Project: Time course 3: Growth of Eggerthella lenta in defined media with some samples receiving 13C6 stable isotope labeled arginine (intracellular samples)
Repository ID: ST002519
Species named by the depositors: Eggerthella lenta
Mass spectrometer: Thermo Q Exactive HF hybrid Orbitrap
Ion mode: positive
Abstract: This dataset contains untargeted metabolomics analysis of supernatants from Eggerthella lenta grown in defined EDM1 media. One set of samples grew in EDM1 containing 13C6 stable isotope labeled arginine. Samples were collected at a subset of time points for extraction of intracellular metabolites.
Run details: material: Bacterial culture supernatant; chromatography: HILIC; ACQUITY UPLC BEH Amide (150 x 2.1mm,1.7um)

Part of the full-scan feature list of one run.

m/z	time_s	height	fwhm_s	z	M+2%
304.2846	235	3.0e4	9	-	-
460.2701	235	3.0e4	37	-	-
83.0856	235	2.8e4	18	-	-
299.9130	235	2.3e4	10	-	-
214.1308	235	7.1e4	9	-	-
158.0363	235	4.7e4	5	-	-
213.9755	235	4.1e4	18	-	-
118.0701	235	3.4e4	24	-	-
215.1510	235	3.1e4	9	-	-
188.1069	235	3.0e4	33	-	-
196.1365	235	2.5e4	5	-	-
196.1936	235	2.3e4	6	-	-
214.0567	236	9.0e4	3	-	-
198.1992	236	3.6e4	10	-	-
78.0422	237	4.8e4	14	-	-
105.0449	237	1.4e5	45	-	-
214.1378	237	4.6e4	5	-	-
106.0499	237	4.2e4	6	-	-
214.0438	237	3.7e4	5	-	-
195.4002	237	3.1e4	5	-	-
158.9725	237	2.4e4	11	-	-
343.9245	237	2.3e4	6	-	-
133.0796	237	2.3e4	7	-	-
424.3636	238	4.1e4	16	-	-
158.0813	238	3.0e4	22	-	-
117.0659	238	2.6e4	19	-	-
220.1326	238	2.5e4	12	-	-
214.1121	239	2.1e5	9	-	-
214.2119	239	3.8e4	18	-	-
197.1677	239	1.1e5	9	-	-
115.0948	239	4.5e4	24	-	-
131.1626	239	2.4e4	18	-	-
88.0758	240	2.6e5	5	-	-
112.1122	240	1.0e5	218	-	-
229.1999	240	4.7e4	121	-	-
98.0965	241	1.7e5	80	-	-
339.3459	241	2.6e4	18	-	-
69.0448	241	2.3e4	3	-	-
214.9774	241	7.3e4	6	-	-
200.1848	241	2.9e4	77	-	-
192.1021	242	2.7e5	232	-	-
196.1560	242	9.6e4	10	-	-
119.0856	242	7.3e4	23	-	-
231.1029	242	5.9e4	6	-	-
494.8126	242	4.1e4	29	-	-
213.9672	242	4.0e4	33	-	-
198.2364	242	3.6e4	128	-	-
171.1383	242	3.5e4	12	-	-
139.0504	242	1.4e5	10	-	-
536.1662	242	3.0e4	13	-	-
210.1484	242	2.6e4	9	-	-
350.3271	242	2.6e4	21	-	-
73.0890	242	2.5e4	12	-	-
138.0552	242	2.5e4	13	-	-
196.1527	243	6.0e4	5	-	-
217.0825	243	2.6e4	10	-	-
152.1069	243	2.3e4	5	-	-
214.1499	244	2.1e5	6	-	-
88.1122	244	2.0e5	11	-	-
74.0996	244	4.4e4	5	-	-
190.1433	244	3.0e4	12	-	-
129.0660	244	2.5e4	24	-	-
132.1045	244	4.8e4	8	-	-
70.0653	245	2.6e5	5	-	-
112.0506	245	2.5e4	17	-	-
141.1388	245	2.5e4	32	-	-
100.5100	245	2.5e4	11	-	-
139.0504	246	1.3e5	3	-	-
215.1047	246	1.1e5	42	-	-
198.1961	246	9.7e4	44	-	-
214.1397	246	5.4e4	10	-	-
195.4002	246	3.4e4	6	-	-
212.1649	246	3.4e4	15	-	-
194.1582	246	3.4e4	7	-	-
126.1108	246	3.1e4	26	-	-
344.2281	246	2.9e4	3	-	-
420.3188	246	2.6e4	5	-	-
191.9629	246	2.3e4	3	-	-
364.3422	246	2.3e4	21	-	-
215.1038	246	1.0e5	42	-	-
182.1538	246	3.7e4	138	-	-
218.0844	246	3.3e4	4	-	-
81.0448	246	3.0e4	70	-	-
300.8974	246	2.5e4	5	-	-
159.1211	247	2.3e5	231	-	-
142.0040	247	1.7e5	64	-	-
105.0448	247	1.3e5	7	-	-
196.1524	247	7.6e4	12	-	-
210.1852	247	4.8e4	15	-	-
188.1289	247	3.4e4	49	-	-
404.3009	247	3.1e4	15	-	-
408.3692	247	2.8e4	16	-	-
299.8902	247	2.6e4	9	-	-
215.0732	247	2.2e4	6	-	-
98.0965	248	1.7e5	80	-	-
197.1675	248	1.1e5	7	-	-
260.2589	248	4.0e4	16	-	-
268.1396	248	3.5e4	34	-	-
183.1500	248	2.5e4	5	-	-
207.1252	248	2.3e4	8	-	-
